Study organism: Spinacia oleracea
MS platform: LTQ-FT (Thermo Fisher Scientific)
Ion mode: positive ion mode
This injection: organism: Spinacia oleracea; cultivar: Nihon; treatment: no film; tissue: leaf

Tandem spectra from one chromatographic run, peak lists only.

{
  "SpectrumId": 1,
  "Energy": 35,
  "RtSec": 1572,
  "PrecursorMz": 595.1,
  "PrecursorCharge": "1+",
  "data": [[347.1,1.00]]
}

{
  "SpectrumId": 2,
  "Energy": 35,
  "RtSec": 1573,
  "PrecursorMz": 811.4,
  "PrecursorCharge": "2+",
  "data": [[665.8,0.26],[666.5,0.25],[679.8,0.62],[680.4,0.87],[722.9,0.24],[736.2,0.99],[736.8,1.00],[737.5,0.31],[788.1,0.34],[793.1,0.17],[1164.4,0.35],[1165.5,0.31],[1221.5,0.19],[1222.5,0.17]]
}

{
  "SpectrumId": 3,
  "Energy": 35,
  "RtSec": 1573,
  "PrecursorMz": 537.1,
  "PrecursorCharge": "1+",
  "data": [[361.1,1.00]]
}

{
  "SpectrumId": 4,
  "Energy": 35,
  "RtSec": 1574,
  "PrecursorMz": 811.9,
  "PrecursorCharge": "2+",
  "data": [[666.2,0.24],[667.0,0.22],[680.1,0.70],[680.9,0.55],[723.0,0.35],[736.7,0.99],[737.4,1.00],[788.5,0.26],[793.6,0.16],[1066.3,0.16],[1164.5,0.15],[1165.5,0.28],[1166.4,0.16],[1222.5,0.14]]
}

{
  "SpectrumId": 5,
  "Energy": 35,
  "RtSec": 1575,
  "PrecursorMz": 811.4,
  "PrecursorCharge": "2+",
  "data": [[666.1,0.19],[680.1,0.63],[680.8,0.12],[722.7,0.15],[736.6,1.00],[737.4,0.20],[787.7,0.08],[788.5,0.13],[793.1,0.07],[1065.3,0.09],[1164.4,0.18],[1165.5,0.15],[1221.5,0.10],[1222.5,0.09]]
}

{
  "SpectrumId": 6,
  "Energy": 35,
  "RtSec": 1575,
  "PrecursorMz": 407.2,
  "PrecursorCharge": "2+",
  "data": [[146.1,0.06],[156.1,0.06],[194.2,0.37],[222.1,0.17],[296.7,0.26],[319.2,0.08],[332.2,0.06],[384.3,0.06],[398.2,0.11],[447.2,0.14],[546.3,0.05],[592.3,1.00],[593.3,0.27],[676.3,0.07]]
}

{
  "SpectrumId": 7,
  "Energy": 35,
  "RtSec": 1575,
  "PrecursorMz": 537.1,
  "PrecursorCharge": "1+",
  "data": [[361.1,1.00]]
}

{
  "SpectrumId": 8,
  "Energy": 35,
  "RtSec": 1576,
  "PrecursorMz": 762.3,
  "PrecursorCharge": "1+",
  "data": [[368.2,0.04],[453.3,0.82],[600.1,1.00]]
}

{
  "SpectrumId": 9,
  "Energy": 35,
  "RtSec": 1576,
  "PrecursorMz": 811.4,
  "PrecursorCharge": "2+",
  "data": [[666.1,0.24],[679.8,0.31],[680.4,0.48],[722.7,0.14],[728.1,0.06],[736.6,1.00],[737.4,0.15],[788.1,0.17],[793.1,0.08],[1065.4,0.10],[1164.5,0.15],[1165.5,0.15],[1221.5,0.11],[1222.5,0.08]]
}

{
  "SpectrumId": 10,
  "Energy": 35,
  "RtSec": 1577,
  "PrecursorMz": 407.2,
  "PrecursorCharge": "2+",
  "data": [[146.1,0.08],[156.2,0.05],[194.2,0.36],[222.1,0.16],[296.8,0.34],[319.1,0.08],[332.4,0.11],[384.3,0.08],[398.2,0.09],[447.2,0.16],[592.2,1.00],[593.3,0.28],[658.2,0.06],[676.3,0.08]]
}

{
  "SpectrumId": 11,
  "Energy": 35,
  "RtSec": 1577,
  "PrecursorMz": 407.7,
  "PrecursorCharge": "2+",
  "data": [[146.1,0.07],[156.2,0.05],[194.2,0.39],[222.1,0.19],[296.8,0.37],[319.1,0.08],[332.2,0.08],[384.4,0.07],[398.3,0.11],[447.2,0.16],[592.2,1.00],[593.2,0.32],[658.3,0.05],[676.2,0.08]]
}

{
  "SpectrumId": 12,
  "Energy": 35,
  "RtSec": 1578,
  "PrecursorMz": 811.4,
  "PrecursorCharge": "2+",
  "data": [[666.1,0.19],[680.0,0.59],[680.9,0.13],[722.6,0.17],[736.6,1.00],[737.4,0.14],[788.1,0.13],[793.0,0.07],[1065.4,0.10],[1066.4,0.06],[1164.5,0.17],[1165.5,0.15],[1221.5,0.10],[1222.5,0.07]]
}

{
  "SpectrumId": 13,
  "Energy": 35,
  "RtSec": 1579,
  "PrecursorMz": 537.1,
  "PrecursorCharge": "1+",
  "data": [[361.1,1.00]]
}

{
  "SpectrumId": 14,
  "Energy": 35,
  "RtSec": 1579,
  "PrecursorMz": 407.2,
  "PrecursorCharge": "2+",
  "data": [[146.2,0.07],[194.1,0.31],[222.2,0.13],[296.7,0.23],[319.3,0.04],[332.3,0.08],[384.2,0.05],[398.2,0.13],[447.2,0.13],[592.2,1.00],[593.3,0.05],[658.3,0.06],[663.4,0.04],[676.2,0.05]]
}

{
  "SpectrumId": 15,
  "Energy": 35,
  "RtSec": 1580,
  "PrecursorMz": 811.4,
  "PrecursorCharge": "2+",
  "data": [[666.1,0.24],[680.0,0.64],[680.9,0.13],[722.3,0.08],[723.0,0.14],[736.5,1.00],[737.4,0.19],[788.1,0.14],[1065.4,0.09],[1066.4,0.07],[1164.4,0.22],[1165.5,0.16],[1221.4,0.12],[1222.5,0.08]]
}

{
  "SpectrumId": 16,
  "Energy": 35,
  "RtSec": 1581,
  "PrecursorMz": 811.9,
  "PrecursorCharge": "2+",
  "data": [[666.1,0.22],[667.0,0.14],[680.2,0.67],[681.0,0.42],[722.7,0.16],[723.4,0.13],[736.7,1.00],[737.4,0.80],[788.4,0.18],[1066.4,0.14],[1164.4,0.13],[1165.5,0.25],[1166.4,0.16],[1222.5,0.13]]
}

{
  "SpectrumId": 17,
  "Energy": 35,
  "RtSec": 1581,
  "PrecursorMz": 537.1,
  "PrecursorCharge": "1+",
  "data": [[347.1,0.12],[361.1,1.00]]
}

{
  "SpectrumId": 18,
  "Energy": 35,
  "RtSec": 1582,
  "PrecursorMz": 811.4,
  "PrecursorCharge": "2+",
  "data": [[665.8,0.12],[666.6,0.11],[680.0,0.61],[681.0,0.15],[722.3,0.09],[723.1,0.12],[736.6,1.00],[737.4,0.17],[788.0,0.18],[793.7,0.10],[1164.4,0.17],[1165.5,0.17],[1221.5,0.09],[1222.5,0.10]]
}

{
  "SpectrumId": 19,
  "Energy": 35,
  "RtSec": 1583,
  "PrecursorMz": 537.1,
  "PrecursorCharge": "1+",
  "data": [[347.1,0.34],[361.1,1.00]]
}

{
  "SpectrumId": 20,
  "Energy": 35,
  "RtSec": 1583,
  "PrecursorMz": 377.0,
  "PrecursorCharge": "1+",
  "data": [[308.0,0.61],[308.9,1.00]]
}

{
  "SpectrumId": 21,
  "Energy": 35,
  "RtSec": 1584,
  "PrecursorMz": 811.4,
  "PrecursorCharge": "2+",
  "data": [[665.8,0.13],[666.5,0.14],[680.0,0.62],[680.9,0.13],[722.6,0.15],[736.5,1.00],[737.4,0.19],[787.8,0.11],[788.5,0.09],[1065.3,0.09],[1164.5,0.20],[1165.5,0.15],[1221.4,0.09],[1222.5,0.08]]
}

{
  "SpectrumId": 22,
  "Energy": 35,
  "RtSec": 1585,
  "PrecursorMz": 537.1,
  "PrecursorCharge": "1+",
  "data": [[347.1,0.63],[361.1,1.00]]
}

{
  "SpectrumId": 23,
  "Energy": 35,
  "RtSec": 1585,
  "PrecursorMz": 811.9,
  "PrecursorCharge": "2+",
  "data": [[666.1,0.28],[667.0,0.18],[680.1,0.76],[681.0,0.64],[722.7,0.19],[723.5,0.19],[736.7,1.00],[737.3,0.86],[737.9,0.17],[788.6,0.29],[1164.5,0.13],[1165.5,0.29],[1166.5,0.16],[1222.5,0.17]]
}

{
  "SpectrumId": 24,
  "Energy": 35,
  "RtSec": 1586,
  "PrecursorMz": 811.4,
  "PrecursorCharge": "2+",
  "data": [[665.8,0.12],[666.5,0.15],[679.7,0.34],[680.4,0.45],[722.6,0.17],[736.5,1.00],[737.5,0.18],[788.2,0.23],[793.7,0.08],[1065.4,0.09],[1164.5,0.19],[1165.5,0.15],[1221.5,0.10],[1222.5,0.07]]
}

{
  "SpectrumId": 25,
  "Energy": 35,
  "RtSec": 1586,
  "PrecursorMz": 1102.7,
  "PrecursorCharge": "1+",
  "data": [[339.1,0.10],[391.2,0.06],[485.4,0.24],[486.3,0.19],[607.2,0.11],[608.3,0.09],[647.2,0.15],[648.2,0.28],[665.3,0.75],[666.3,1.00],[892.4,0.11],[1043.8,0.06],[1044.6,0.20],[1084.3,0.51]]
}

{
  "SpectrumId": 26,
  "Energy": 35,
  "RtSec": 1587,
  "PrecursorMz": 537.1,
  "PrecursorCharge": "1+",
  "data": [[347.1,0.62],[361.1,1.00]]
}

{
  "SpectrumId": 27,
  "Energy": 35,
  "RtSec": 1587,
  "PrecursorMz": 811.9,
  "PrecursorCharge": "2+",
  "data": [[666.2,0.24],[666.9,0.20],[680.0,0.27],[680.6,0.78],[681.4,0.19],[722.8,0.15],[723.6,0.21],[736.7,0.68],[737.4,1.00],[789.0,0.16],[1164.6,0.15],[1165.5,0.19],[1166.5,0.23],[1222.5,0.13]]
}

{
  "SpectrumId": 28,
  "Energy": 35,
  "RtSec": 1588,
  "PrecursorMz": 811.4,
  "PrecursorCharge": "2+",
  "data": [[665.8,0.13],[666.5,0.21],[680.1,0.77],[680.9,0.20],[722.6,0.21],[723.4,0.09],[736.2,0.40],[737.0,1.00],[788.1,0.18],[1065.3,0.09],[1066.4,0.10],[1164.4,0.18],[1165.4,0.23],[1222.5,0.12]]
}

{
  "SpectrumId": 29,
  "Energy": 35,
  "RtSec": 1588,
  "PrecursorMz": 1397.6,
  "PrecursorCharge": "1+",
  "data": [[1212.6,0.24],[1261.5,1.00]]
}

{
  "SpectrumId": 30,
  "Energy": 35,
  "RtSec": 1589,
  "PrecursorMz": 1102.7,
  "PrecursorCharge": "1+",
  "data": [[339.0,0.08],[485.1,0.16],[486.2,0.19],[487.2,0.12],[504.3,0.06],[607.2,0.07],[608.4,0.09],[647.3,0.21],[648.3,0.23],[665.2,0.75],[666.3,1.00],[1043.7,0.10],[1044.4,0.31],[1084.5,0.46]]
}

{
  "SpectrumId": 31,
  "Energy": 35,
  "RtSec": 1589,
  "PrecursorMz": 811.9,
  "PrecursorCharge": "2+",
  "data": [[666.3,0.21],[667.0,0.13],[680.2,0.60],[681.0,0.30],[722.8,0.16],[723.5,0.11],[736.8,1.00],[737.5,0.41],[788.5,0.24],[1066.4,0.10],[1164.4,0.09],[1165.4,0.24],[1166.5,0.10],[1222.5,0.12]]
}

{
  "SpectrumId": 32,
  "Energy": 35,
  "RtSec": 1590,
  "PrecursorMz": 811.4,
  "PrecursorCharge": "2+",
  "data": [[666.1,0.36],[679.7,0.56],[680.5,0.68],[722.6,0.30],[736.2,0.86],[736.9,1.00],[788.1,0.27],[793.0,0.10],[793.9,0.09],[1065.4,0.15],[1164.4,0.33],[1165.4,0.21],[1221.5,0.16],[1222.4,0.16]]
}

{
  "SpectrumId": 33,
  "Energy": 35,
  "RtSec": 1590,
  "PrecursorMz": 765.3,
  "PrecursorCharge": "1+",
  "data": [[401.1,0.07],[532.2,0.06],[550.2,0.30],[576.2,0.63],[594.1,0.05],[608.1,0.60],[673.2,0.08],[689.2,0.09],[697.2,0.11],[705.2,0.09],[715.1,0.20],[729.1,0.12],[733.1,1.00],[747.1,0.09]]
}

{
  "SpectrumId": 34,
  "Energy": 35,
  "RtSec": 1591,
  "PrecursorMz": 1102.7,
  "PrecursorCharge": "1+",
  "data": [[339.2,0.06],[485.2,0.19],[486.1,0.15],[607.3,0.09],[608.3,0.10],[647.2,0.18],[648.3,0.25],[665.3,0.67],[666.3,1.00],[892.4,0.08],[893.4,0.10],[989.3,0.06],[1044.4,0.22],[1084.6,0.37]]
}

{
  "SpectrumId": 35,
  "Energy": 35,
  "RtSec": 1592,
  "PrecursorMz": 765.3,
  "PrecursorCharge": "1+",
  "data": [[401.1,0.07],[532.2,0.05],[550.1,0.30],[576.1,0.64],[593.9,0.07],[608.1,0.66],[673.2,0.08],[689.1,0.08],[697.1,0.11],[705.1,0.11],[715.1,0.24],[729.2,0.10],[733.1,1.00],[747.1,0.11]]
}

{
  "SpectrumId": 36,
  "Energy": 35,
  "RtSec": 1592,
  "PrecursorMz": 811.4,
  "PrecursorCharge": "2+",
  "data": [[666.0,0.24],[680.0,0.66],[680.9,0.15],[722.6,0.18],[736.5,1.00],[737.4,0.20],[787.8,0.07],[788.5,0.10],[793.5,0.06],[1065.3,0.10],[1164.4,0.22],[1165.5,0.13],[1221.4,0.09],[1222.5,0.09]]
}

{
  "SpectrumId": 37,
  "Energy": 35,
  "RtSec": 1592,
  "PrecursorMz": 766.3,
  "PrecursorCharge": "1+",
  "data": [[550.4,0.10],[551.2,0.17],[576.2,0.13],[577.2,0.44],[608.1,0.12],[609.1,0.48],[674.1,0.06],[690.3,0.07],[698.3,0.09],[706.1,0.09],[716.0,0.20],[730.2,0.10],[734.1,1.00],[748.0,0.08]]
}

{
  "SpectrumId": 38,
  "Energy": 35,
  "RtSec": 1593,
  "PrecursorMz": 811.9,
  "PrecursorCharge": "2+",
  "data": [[666.2,0.23],[667.0,0.08],[680.2,0.82],[681.0,0.29],[722.9,0.29],[728.0,0.10],[736.8,1.00],[737.4,0.58],[788.6,0.25],[1066.5,0.14],[1164.5,0.11],[1165.5,0.26],[1166.4,0.13],[1222.5,0.12]]
}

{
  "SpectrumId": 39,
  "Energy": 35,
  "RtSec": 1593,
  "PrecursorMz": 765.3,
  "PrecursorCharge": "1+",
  "data": [[401.2,0.09],[532.1,0.06],[550.2,0.34],[576.1,0.61],[594.0,0.06],[608.1,0.61],[673.2,0.08],[689.2,0.09],[697.2,0.11],[705.2,0.10],[715.1,0.21],[729.2,0.11],[733.1,1.00],[747.0,0.10]]
}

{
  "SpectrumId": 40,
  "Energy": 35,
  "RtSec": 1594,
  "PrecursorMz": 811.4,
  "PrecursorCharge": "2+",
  "data": [[666.0,0.27],[679.7,0.39],[680.4,0.47],[723.0,0.11],[727.9,0.09],[736.5,1.00],[737.4,0.20],[787.8,0.09],[788.5,0.11],[793.1,0.10],[1065.4,0.09],[1164.5,0.18],[1165.5,0.18],[1221.4,0.09]]
}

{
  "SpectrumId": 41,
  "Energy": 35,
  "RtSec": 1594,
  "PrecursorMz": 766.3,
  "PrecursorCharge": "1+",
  "data": [[550.2,0.08],[551.1,0.24],[576.3,0.23],[577.2,0.42],[608.3,0.16],[609.2,0.48],[690.3,0.05],[698.2,0.09],[706.1,0.09],[715.6,0.07],[716.3,0.17],[730.2,0.10],[734.1,1.00],[748.0,0.08]]
}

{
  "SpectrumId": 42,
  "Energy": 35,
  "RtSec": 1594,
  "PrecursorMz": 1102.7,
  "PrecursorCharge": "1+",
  "data": [[485.3,0.16],[486.3,0.27],[487.3,0.07],[504.1,0.07],[607.2,0.13],[608.3,0.11],[647.3,0.28],[648.2,0.25],[665.2,1.00],[666.2,0.98],[892.4,0.08],[893.4,0.08],[1044.4,0.28],[1084.5,0.42]]
}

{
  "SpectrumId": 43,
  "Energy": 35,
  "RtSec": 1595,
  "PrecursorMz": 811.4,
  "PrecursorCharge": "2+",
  "data": [[666.1,0.23],[680.1,0.65],[681.0,0.11],[722.6,0.16],[728.1,0.07],[736.5,1.00],[737.4,0.14],[788.5,0.11],[793.0,0.06],[1065.4,0.08],[1164.4,0.20],[1165.4,0.14],[1221.5,0.10],[1222.5,0.08]]
}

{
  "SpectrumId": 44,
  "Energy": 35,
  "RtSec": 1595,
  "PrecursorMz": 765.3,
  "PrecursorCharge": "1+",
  "data": [[401.2,0.07],[532.2,0.05],[550.2,0.27],[576.2,0.58],[593.9,0.05],[608.1,0.57],[673.1,0.08],[689.2,0.09],[697.1,0.11],[705.1,0.09],[715.1,0.22],[729.1,0.09],[733.1,1.00],[747.0,0.08]]
}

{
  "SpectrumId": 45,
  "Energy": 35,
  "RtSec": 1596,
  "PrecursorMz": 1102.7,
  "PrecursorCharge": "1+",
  "data": [[339.1,0.09],[485.3,0.16],[486.2,0.18],[487.2,0.09],[599.4,0.07],[608.3,0.13],[633.2,0.06],[647.2,0.22],[648.2,0.40],[665.2,0.85],[666.3,1.00],[892.5,0.07],[1044.5,0.33],[1084.6,0.45]]
}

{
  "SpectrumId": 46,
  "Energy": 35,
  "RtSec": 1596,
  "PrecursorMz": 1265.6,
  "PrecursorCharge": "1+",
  "data": [[813.6,1.00],[908.0,0.81],[1084.5,0.53]]
}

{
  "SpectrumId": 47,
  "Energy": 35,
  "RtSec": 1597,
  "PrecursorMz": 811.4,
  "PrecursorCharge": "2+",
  "data": [[666.1,0.42],[679.7,0.68],[680.4,0.88],[722.6,0.35],[736.2,0.88],[736.8,1.00],[737.4,0.36],[788.1,0.32],[793.3,0.17],[1065.4,0.15],[1164.4,0.37],[1165.4,0.28],[1221.4,0.20],[1222.5,0.17]]
}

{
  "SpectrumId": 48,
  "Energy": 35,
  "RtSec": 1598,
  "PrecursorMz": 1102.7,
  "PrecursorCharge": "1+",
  "data": [[485.2,0.15],[486.2,0.22],[607.4,0.09],[608.3,0.09],[647.3,0.23],[648.3,0.21],[665.2,0.80],[666.2,1.00],[892.4,0.07],[893.3,0.08],[1043.5,0.07],[1044.4,0.21],[1083.5,0.06],[1084.6,0.33]]
}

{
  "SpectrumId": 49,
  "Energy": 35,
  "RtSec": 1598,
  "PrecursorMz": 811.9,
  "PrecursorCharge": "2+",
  "data": [[666.5,0.17],[680.4,0.58],[722.8,0.11],[723.5,0.09],[728.2,0.06],[737.0,1.00],[737.9,0.10],[788.6,0.14],[794.0,0.08],[1066.5,0.07],[1164.4,0.07],[1165.4,0.16],[1166.5,0.09],[1222.5,0.08]]
}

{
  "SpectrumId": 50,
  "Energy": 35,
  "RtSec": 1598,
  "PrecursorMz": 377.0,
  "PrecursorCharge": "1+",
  "data": [[308.0,0.59],[309.0,1.00]]
}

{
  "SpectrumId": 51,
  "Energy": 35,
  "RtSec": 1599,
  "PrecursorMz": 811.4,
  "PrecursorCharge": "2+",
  "data": [[666.0,0.22],[680.0,0.61],[680.9,0.16],[722.3,0.08],[723.0,0.13],[736.5,1.00],[737.5,0.17],[788.5,0.13],[793.3,0.08],[1065.4,0.08],[1164.4,0.21],[1165.4,0.18],[1221.4,0.10],[1222.5,0.08]]
}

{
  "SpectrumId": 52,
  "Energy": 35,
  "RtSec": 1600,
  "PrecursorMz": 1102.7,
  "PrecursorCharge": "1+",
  "data": [[485.2,0.12],[486.3,0.19],[487.3,0.09],[607.2,0.09],[608.3,0.08],[647.2,0.23],[648.3,0.29],[665.3,0.76],[666.4,1.00],[892.3,0.12],[989.5,0.07],[1044.3,0.21],[1083.7,0.08],[1084.6,0.32]]
}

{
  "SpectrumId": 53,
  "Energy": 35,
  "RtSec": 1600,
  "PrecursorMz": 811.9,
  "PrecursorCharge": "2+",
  "data": [[666.6,0.24],[680.3,0.72],[681.0,0.29],[722.8,0.19],[736.7,1.00],[737.4,0.55],[788.3,0.12],[789.0,0.12],[793.6,0.11],[1066.4,0.12],[1164.5,0.11],[1165.4,0.26],[1166.5,0.11],[1222.5,0.14]]
}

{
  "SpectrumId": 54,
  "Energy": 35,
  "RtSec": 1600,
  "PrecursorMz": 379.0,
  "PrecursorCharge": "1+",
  "data": [[309.9,0.50],[310.9,1.00]]
}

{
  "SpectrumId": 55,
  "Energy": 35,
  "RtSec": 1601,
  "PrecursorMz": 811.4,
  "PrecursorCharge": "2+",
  "data": [[665.8,0.16],[666.4,0.25],[680.1,0.92],[681.0,0.17],[722.3,0.11],[723.1,0.17],[736.3,0.55],[737.1,1.00],[788.1,0.20],[1065.5,0.13],[1164.5,0.24],[1165.5,0.21],[1221.5,0.13],[1222.5,0.14]]
}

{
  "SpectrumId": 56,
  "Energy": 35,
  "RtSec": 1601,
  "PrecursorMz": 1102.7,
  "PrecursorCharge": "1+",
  "data": [[485.3,0.23],[486.2,0.22],[487.1,0.07],[504.2,0.07],[607.1,0.09],[608.2,0.13],[647.4,0.25],[648.3,0.30],[665.2,0.61],[666.3,1.00],[892.3,0.08],[893.3,0.07],[1044.3,0.29],[1084.4,0.35]]
}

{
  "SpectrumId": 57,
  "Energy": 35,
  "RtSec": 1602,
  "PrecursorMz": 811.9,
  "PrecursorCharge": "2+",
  "data": [[666.2,0.24],[667.0,0.13],[680.2,0.66],[680.9,0.42],[723.1,0.20],[728.1,0.10],[736.7,1.00],[737.5,0.77],[788.6,0.23],[1066.4,0.12],[1164.7,0.13],[1165.5,0.24],[1166.5,0.15],[1222.5,0.13]]
}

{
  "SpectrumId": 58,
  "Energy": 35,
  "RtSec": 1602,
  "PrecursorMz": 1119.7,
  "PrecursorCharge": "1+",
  "data": [[546.8,0.53],[634.5,0.07],[740.8,0.30],[913.5,0.24],[921.2,0.09],[963.4,0.04],[988.9,0.13],[1002.7,1.00],[1029.3,0.15],[1101.6,0.09]]
}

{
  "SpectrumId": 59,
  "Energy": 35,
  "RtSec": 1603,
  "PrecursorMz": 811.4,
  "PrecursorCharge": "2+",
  "data": [[666.2,0.24],[680.1,0.65],[680.9,0.15],[722.3,0.08],[722.9,0.19],[736.6,1.00],[737.4,0.18],[787.8,0.09],[788.6,0.11],[793.5,0.10],[1066.4,0.08],[1164.5,0.19],[1165.5,0.21],[1222.5,0.08]]
}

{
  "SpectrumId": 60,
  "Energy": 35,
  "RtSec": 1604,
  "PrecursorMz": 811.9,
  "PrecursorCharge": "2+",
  "data": [[666.2,0.25],[666.9,0.18],[680.2,0.67],[681.0,0.62],[722.7,0.17],[723.4,0.15],[736.7,1.00],[737.6,0.83],[788.6,0.24],[793.9,0.16],[1066.4,0.12],[1165.4,0.28],[1166.5,0.19],[1222.4,0.14]]
}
